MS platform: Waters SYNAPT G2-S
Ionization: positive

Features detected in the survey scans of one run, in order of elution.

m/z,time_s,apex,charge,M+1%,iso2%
162.112,43,1.7e5,-,-,-
104.107,43,8.4e4,-,-,-
123.078,43,2.0e3,-,-,-
118.086,46,5.3e5,1,5,-
365.104,46,4.0e5,-,-,-
203.052,46,2.7e5,-,-,-
381.077,46,2.4e5,-,-,-
140.068,46,3.7e4,-,-,-
280.091,46,3.5e4,-,-,-
156.042,46,3.3e4,-,-,-
116.071,46,1.6e4,-,-,-
200.043,46,7.1e3,-,-,-
185.960,46,6.5e3,-,-,-
191.039,46,4.5e3,-,-,-
186.106,51,1.3e4,1,13,-
144.102,51,1.3e4,1,8,-
230.095,51,9.6e3,-,-,-
127.032,51,3.0e3,-,-,-
137.046,55,5.0e5,1,6,-
159.028,55,4.4e4,1,5,-
248.149,55,2.3e4,-,-,-
158.117,55,2.0e4,-,-,-
119.035,55,1.5e4,-,-,-
330.071,55,1.1e4,-,-,-
134.079,55,8.1e3,-,-,-
229.154,55,6.6e3,-,-,-
385.127,55,2.6e3,-,-,-
211.069,55,1.9e3,-,-,-
162.022,55,1.9e3,-,-,-
308.090,59,1.5e4,1,13,-
179.048,59,6.4e3,-,-,-
113.940,59,2.1e3,-,-,-
131.930,59,2.0e3,-,-,-
133.031,59,1.9e3,-,-,-
153.041,63,9.6e4,1,6,-
136.014,63,2.1e4,1,8,-
110.035,63,1.7e4,1,5,-
177.992,63,9.1e3,-,-,-
205.986,63,8.4e3,-,-,-
133.966,63,7.6e3,-,-,-
